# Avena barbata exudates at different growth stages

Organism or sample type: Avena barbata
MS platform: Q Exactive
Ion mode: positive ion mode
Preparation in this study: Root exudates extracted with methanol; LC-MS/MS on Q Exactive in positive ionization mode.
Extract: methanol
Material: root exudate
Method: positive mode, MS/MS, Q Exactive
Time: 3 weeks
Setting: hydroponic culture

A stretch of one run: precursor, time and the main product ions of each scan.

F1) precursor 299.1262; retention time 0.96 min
130.939 [38.3]  153.014 [8.5]  187.002 [100.0]  243.065 [21.5]
283.176 [5.9]

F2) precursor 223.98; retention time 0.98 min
50.025 [4.4]  58.911 [5.4]  89.061 [6.5]  149.024 [100.0]
150.027 [11.3]  177.055 [46.3]  196.967 [7.5]  223.977 [8.7]

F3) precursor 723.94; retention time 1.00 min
464.959 [56.2]  465.952 [7.7]  473.894 [4.1]  473.959 [100.0]
696.925 [22.5]

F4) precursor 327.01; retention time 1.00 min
98.985 [100.0]  174.993 [54.8]  251.001 [21.3]

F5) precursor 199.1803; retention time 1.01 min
69.071 [6.5]  74.097 [100.0]  100.077 [31.0]  111.118 [11.6]
182.154 [5.8]  199.181 [87.5]

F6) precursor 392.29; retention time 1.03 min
57.071 [9.8]  71.087 [18.8]  141.114 [4.1]  149.024 [100.0]
150.027 [14.9]  167.034 [26.4]  168.038 [4.7]

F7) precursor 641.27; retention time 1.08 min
181.026 [4.4]  243.042 [3.4]  255.078 [5.6]  281.094 [3.1]
299.105 [8.1]  313.120 [8.1]  369.183 [20.7]  379.071 [8.8]
393.087 [3.8]  435.134 [4.9]  449.150 [8.7]  511.170 [4.9]
529.177 [13.1]  567.189 [18.3]  585.240 [22.7]  623.254 [52.8]
624.258 [8.5]  641.278 [100.0]

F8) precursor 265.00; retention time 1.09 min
223.977 [45.3]  241.988 [100.0]  256.004 [32.6]

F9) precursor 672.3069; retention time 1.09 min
83.050 [5.4]  181.026 [4.3]  313.120 [11.5]  369.184 [20.8]
543.192 [9.4]  567.192 [16.3]  599.256 [13.5]  623.255 [100.0]
624.259 [14.4]  655.318 [39.4]  656.322 [6.3]

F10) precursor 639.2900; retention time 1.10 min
181.026 [3.3]  271.110 [1.1]  283.110 [1.6]  313.121 [7.4]
323.142 [1.0]  353.151 [3.8]  369.183 [13.1]  370.188 [0.9]
449.151 [1.5]  527.163 [1.2]  583.222 [21.3]  584.225 [2.8]
639.286 [100.0]

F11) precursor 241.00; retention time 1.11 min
213.993 [100.0]  223.977 [53.4]  232.004 [72.7]

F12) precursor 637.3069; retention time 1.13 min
57.071 [4.5]  147.117 [3.3]  337.024 [16.0]  393.087 [17.3]
469.119 [8.5]  525.182 [35.3]  526.185 [4.5]  581.244 [82.0]
582.248 [13.3]  637.307 [100.0]

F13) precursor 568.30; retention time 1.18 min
99.045 [100.0]  347.171 [5.8]  368.353 [13.6]  568.299 [50.1]

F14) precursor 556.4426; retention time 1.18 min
57.071 [19.1]  71.087 [22.8]  73.066 [7.1]  85.102 [18.3]
87.045 [10.5]  89.061 [91.6]  97.102 [3.8]  99.118 [4.3]
117.092 [6.5]  133.086 [58.2]  177.113 [22.5]  221.139 [4.9]
257.248 [9.7]  301.274 [5.9]  371.229 [8.1]  539.418 [35.7]
540.422 [4.8]  556.445 [100.0]

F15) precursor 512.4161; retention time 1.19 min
57.071 [19.9]  71.087 [22.3]  73.066 [5.6]  85.102 [21.3]
87.045 [8.4]  89.061 [87.9]  97.102 [4.8]  99.118 [4.1]
117.092 [6.1]  133.086 [57.5]  177.113 [20.9]  221.139 [4.8]
257.248 [8.0]  301.274 [5.6]  327.202 [11.5]  495.391 [59.3]
496.395 [8.7]  512.420 [100.0]

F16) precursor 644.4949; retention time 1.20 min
57.071 [17.1]  71.087 [20.5]  73.066 [7.4]  85.102 [15.9]
87.045 [7.4]  89.061 [91.4]  97.102 [4.2]  117.092 [7.9]
133.086 [55.8]  177.113 [21.2]  221.139 [5.4]  257.248 [8.6]
301.275 [5.6]  627.469 [18.6]  644.496 [100.0]

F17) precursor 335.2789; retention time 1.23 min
57.071 [27.0]  71.087 [42.5]  83.087 [5.4]  85.102 [45.3]
89.061 [100.0]  99.118 [5.4]  107.071 [7.8]  133.086 [56.7]
141.164 [5.5]  151.097 [9.4]  177.113 [16.9]  195.123 [72.8]
229.217 [4.1]  335.280 [54.2]

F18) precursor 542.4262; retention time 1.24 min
57.071 [26.6]  71.087 [27.6]  85.102 [37.8]  87.045 [8.7]
89.061 [100.0]  99.118 [8.1]  103.040 [6.9]  117.092 [6.6]
133.087 [80.3]  177.113 [28.2]  199.170 [91.9]  200.174 [5.7]
221.139 [7.0]  243.233 [5.9]  287.262 [6.0]  371.228 [12.7]
525.409 [52.3]  526.413 [7.6]

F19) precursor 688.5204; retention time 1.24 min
57.071 [16.4]  71.087 [16.4]  73.066 [6.2]  85.102 [13.3]
87.045 [6.9]  89.061 [78.9]  97.102 [3.6]  117.092 [7.3]
133.086 [46.4]  177.113 [17.8]  221.139 [4.0]  257.248 [6.3]
301.275 [4.1]  671.497 [16.1]  688.523 [100.0]

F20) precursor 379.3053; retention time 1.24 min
57.071 [26.1]  71.087 [37.3]  83.086 [7.2]  85.102 [43.8]
89.061 [100.0]  99.118 [5.5]  133.086 [74.0]  141.164 [4.9]
151.097 [5.7]  177.113 [16.6]  195.123 [8.1]  229.217 [4.9]
239.150 [40.2]  363.312 [11.3]  379.307 [52.3]

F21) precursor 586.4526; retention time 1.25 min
57.071 [22.4]  71.087 [23.2]  73.066 [4.8]  85.102 [29.5]
87.045 [7.6]  89.061 [82.8]  97.102 [4.7]  99.118 [6.1]
103.040 [5.1]  117.092 [6.2]  133.086 [66.8]  177.113 [26.3]
199.170 [72.5]  221.139 [6.2]  243.233 [4.9]  415.256 [6.3]
569.433 [25.3]  586.457 [100.0]

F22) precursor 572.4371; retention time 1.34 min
57.071 [15.4]  71.087 [22.4]  73.066 [4.2]  83.086 [6.3]
85.102 [27.3]  87.045 [4.2]  89.061 [65.4]  99.118 [4.3]
117.092 [5.6]  133.086 [53.9]  141.164 [6.0]  177.113 [21.2]
221.139 [5.1]  229.217 [5.9]  273.243 [6.6]  415.256 [4.8]
555.413 [27.7]  572.439 [100.0]

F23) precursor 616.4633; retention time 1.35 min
57.071 [12.1]  71.087 [19.4]  73.066 [4.5]  83.086 [4.7]
85.102 [23.6]  87.045 [5.8]  89.061 [54.3]  99.118 [3.7]
117.092 [5.3]  133.086 [44.6]  141.164 [4.3]  177.113 [16.2]
221.139 [5.0]  229.217 [4.8]  273.243 [4.8]  459.280 [2.6]
599.439 [19.9]  616.465 [100.0]

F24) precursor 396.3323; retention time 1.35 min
71.085 [8.9]  85.100 [11.0]  89.059 [25.3]  89.065 [5.2]
133.084 [26.8]  177.113 [6.9]  239.149 [23.5]  379.306 [100.0]
396.333 [8.7]

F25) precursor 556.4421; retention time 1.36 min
57.071 [14.2]  71.087 [16.7]  73.066 [5.6]  85.102 [15.6]
87.045 [6.7]  89.061 [91.4]  117.092 [5.2]  133.086 [61.9]
177.113 [23.2]  221.139 [5.6]  257.248 [7.9]  301.275 [4.7]
371.229 [7.7]  539.418 [34.4]  540.420 [4.8]  546.844 [5.6]
547.345 [9.6]  556.444 [100.0]

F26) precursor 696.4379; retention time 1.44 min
87.045 [16.1]  89.061 [100.0]  131.071 [6.6]  133.086 [74.2]
177.113 [25.6]  221.139 [5.3]  679.413 [19.4]  696.440 [72.7]

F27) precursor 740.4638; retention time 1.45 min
87.045 [16.6]  89.061 [100.0]  131.071 [7.0]  133.086 [77.2]
175.097 [4.9]  177.113 [25.6]  221.139 [5.7]  723.440 [17.4]
740.466 [76.6]

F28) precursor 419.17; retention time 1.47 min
69.035 [4.7]  87.045 [16.0]  89.061 [9.2]  119.050 [100.0]
129.055 [6.5]  133.086 [6.7]  265.108 [16.3]  283.119 [21.1]
351.203 [6.1]  401.161 [6.2]

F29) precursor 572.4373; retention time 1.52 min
57.071 [12.9]  71.087 [20.7]  73.066 [4.1]  83.086 [5.7]
85.102 [23.3]  89.061 [59.5]  99.118 [4.1]  117.092 [5.0]
133.086 [47.1]  141.164 [6.3]  177.113 [19.3]  221.139 [4.8]
229.217 [5.9]  273.243 [6.0]  415.256 [5.6]  555.412 [25.8]
556.416 [4.8]  572.439 [100.0]

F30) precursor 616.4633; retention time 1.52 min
57.071 [15.6]  71.087 [23.9]  73.066 [4.3]  83.087 [5.9]
85.102 [25.6]  87.045 [4.8]  89.061 [69.9]  99.118 [4.4]
117.092 [7.8]  133.086 [54.7]  141.164 [5.3]  177.113 [22.4]
221.139 [5.4]  229.217 [6.5]  273.243 [6.4]  459.283 [3.7]
599.438 [20.0]  616.465 [100.0]

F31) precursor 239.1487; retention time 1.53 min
89.061 [100.0]  133.086 [56.7]  151.097 [4.7]  177.113 [6.7]
195.123 [4.0]  239.150 [18.0]

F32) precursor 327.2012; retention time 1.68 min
87.045 [5.7]  89.061 [100.0]  98.985 [13.7]  133.087 [83.5]
174.993 [7.4]  177.113 [25.2]  221.139 [5.2]  239.150 [4.5]
283.176 [11.3]  327.203 [42.1]

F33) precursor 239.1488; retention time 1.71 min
89.061 [100.0]  133.087 [54.7]  151.097 [4.3]  177.113 [6.5]
195.124 [4.7]  239.150 [16.7]

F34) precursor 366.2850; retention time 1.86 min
57.071 [14.0]  59.050 [12.5]  71.087 [23.7]  85.102 [29.5]
87.045 [17.1]  89.061 [9.8]  103.040 [38.6]  103.076 [11.6]
147.102 [26.9]  163.097 [62.5]  165.113 [10.8]  191.092 [24.6]
209.103 [72.5]  229.217 [10.5]  303.254 [8.2]  349.260 [100.0]
350.263 [12.9]  366.287 [7.4]

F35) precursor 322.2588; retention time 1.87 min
57.071 [28.2]  59.050 [7.9]  71.087 [45.4]  83.087 [13.2]
85.102 [53.8]  87.045 [29.6]  89.061 [10.5]  99.118 [7.4]
103.040 [66.7]  103.076 [68.1]  107.071 [24.2]  119.071 [62.8]
121.087 [14.7]  147.066 [58.6]  165.076 [100.0]  259.228 [20.1]
305.233 [79.1]  306.237 [9.2]

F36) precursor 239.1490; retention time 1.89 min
89.061 [100.0]  133.087 [59.2]  151.097 [5.0]  177.113 [7.3]
195.123 [6.8]  239.150 [16.9]

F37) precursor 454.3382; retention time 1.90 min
57.071 [14.0]  59.050 [9.8]  71.087 [23.8]  85.102 [31.4]
89.061 [22.6]  103.040 [71.3]  103.076 [20.1]  133.086 [14.2]
147.066 [12.2]  147.102 [22.2]  177.113 [8.0]  191.092 [7.8]
229.217 [12.2]  251.150 [10.8]  297.155 [24.6]  437.312 [71.6]
438.315 [9.1]  454.339 [100.0]

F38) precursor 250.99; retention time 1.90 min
200.147 [8.9]  223.978 [50.2]  241.988 [54.1]  250.989 [100.0]

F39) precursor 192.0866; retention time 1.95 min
102.056 [100.0]  103.040 [4.6]  132.066 [22.2]  192.087 [21.0]

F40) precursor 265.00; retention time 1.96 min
223.978 [44.8]  241.988 [100.0]  256.004 [31.9]

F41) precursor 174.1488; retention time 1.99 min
59.050 [1.9]  67.055 [2.9]  81.071 [0.9]  86.061 [1.4]
87.045 [10.3]  98.097 [2.3]  109.102 [5.9]  110.105 [1.3]
114.056 [1.0]  114.092 [1.0]  116.071 [0.9]  116.108 [1.9]
124.040 [0.7]  130.033 [0.7]  146.082 [0.8]  156.102 [1.3]
156.139 [10.2]  174.150 [100.0]

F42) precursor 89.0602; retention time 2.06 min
70.066 [41.9]  71.070 [4.5]  72.045 [100.0]  89.061 [15.3]

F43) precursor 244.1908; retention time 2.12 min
57.071 [4.0]  85.066 [4.0]  95.061 [19.0]  102.092 [23.0]
123.117 [11.1]  143.095 [7.3]  144.102 [10.6]  163.149 [5.4]
180.175 [8.8]  181.098 [7.9]  193.139 [14.5]  226.181 [95.5]
227.184 [9.5]  244.192 [100.0]

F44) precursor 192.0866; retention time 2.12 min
102.056 [100.0]  103.040 [4.2]  132.066 [22.5]  192.087 [20.4]

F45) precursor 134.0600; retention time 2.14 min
73.066 [1.1]  74.061 [4.5]  79.055 [7.2]  89.061 [8.4]
91.055 [17.1]  102.056 [1.7]  105.034 [1.2]  105.071 [1.3]
106.066 [26.8]  107.070 [1.3]  109.066 [2.0]  116.050 [9.5]
132.045 [1.7]  134.061 [100.0]

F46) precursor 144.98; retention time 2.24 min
62.930 [12.0]  87.045 [5.5]  103.956 [8.1]  121.967 [100.0]
144.983 [5.8]

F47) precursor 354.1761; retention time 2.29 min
89.061 [4.0]  103.076 [8.2]  144.066 [18.3]  172.062 [4.8]
204.087 [95.4]  205.091 [5.2]  330.922 [10.2]  336.285 [4.0]
354.177 [100.0]

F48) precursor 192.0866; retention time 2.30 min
86.061 [4.6]  102.056 [100.0]  103.040 [4.9]  132.066 [23.9]
192.087 [21.1]

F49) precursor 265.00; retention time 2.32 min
87.045 [4.4]  131.071 [4.2]  223.978 [43.5]  241.988 [100.0]
256.004 [32.7]

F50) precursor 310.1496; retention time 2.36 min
84.045 [5.9]  114.056 [5.7]  130.050 [5.8]  131.107 [7.9]
144.066 [24.1]  172.061 [6.7]  173.060 [10.4]  204.087 [100.0]
205.091 [4.6]  227.140 [5.6]  310.152 [71.4]

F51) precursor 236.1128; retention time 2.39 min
132.066 [19.8]  144.066 [14.0]  172.061 [12.8]  176.092 [31.8]
204.087 [100.0]  205.091 [4.8]  236.114 [13.5]

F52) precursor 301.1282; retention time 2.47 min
69.035 [14.6]  83.050 [5.2]  85.029 [5.3]  111.045 [7.2]
119.050 [100.0]  120.053 [4.2]  129.055 [19.6]  137.060 [4.5]
147.066 [10.1]  165.076 [10.8]  240.233 [5.3]  265.108 [5.5]
283.118 [6.0]

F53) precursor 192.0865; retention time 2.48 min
59.050 [5.3]  102.056 [100.0]  103.040 [5.6]  132.066 [23.5]
192.087 [22.1]

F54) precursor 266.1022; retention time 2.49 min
72.045 [11.0]  100.040 [100.0]  107.050 [6.3]  120.081 [20.2]
223.978 [6.7]  241.988 [14.9]  256.004 [4.5]  266.103 [14.8]

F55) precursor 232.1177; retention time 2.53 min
72.082 [4.6]  84.045 [77.6]  86.097 [11.0]  87.045 [4.7]
89.060 [4.2]  103.040 [5.5]  114.056 [24.7]  126.056 [100.0]
129.055 [7.0]  138.055 [5.8]  140.035 [4.1]  147.066 [5.3]
156.066 [8.8]  172.061 [8.2]  174.077 [99.0]  200.093 [5.1]
213.969 [6.0]  232.119 [64.5]

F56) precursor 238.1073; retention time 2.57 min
72.045 [100.0]  74.061 [4.9]  86.061 [5.0]  89.061 [4.5]
102.056 [11.8]  103.040 [6.1]  107.050 [17.2]  149.060 [8.7]
190.087 [7.7]  202.087 [5.3]  220.098 [16.6]  238.108 [95.5]

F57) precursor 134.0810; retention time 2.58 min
56.051 [22.7]  70.066 [6.8]  74.061 [100.0]  88.077 [16.5]
106.087 [19.7]  116.071 [23.1]  134.082 [27.1]

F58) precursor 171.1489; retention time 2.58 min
72.045 [22.9]  83.086 [6.9]  89.072 [50.8]  97.040 [2.1]
101.061 [2.2]  109.102 [2.6]  111.056 [6.7]  111.081 [2.3]
125.096 [2.7]  140.108 [2.1]  152.071 [3.0]  154.087 [2.9]
154.123 [4.7]  171.150 [100.0]

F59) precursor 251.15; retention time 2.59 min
59.050 [7.0]  117.055 [12.5]  223.977 [79.2]  241.988 [100.0]

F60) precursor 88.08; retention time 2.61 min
70.066 [24.4]  72.045 [8.2]  88.077 [100.0]
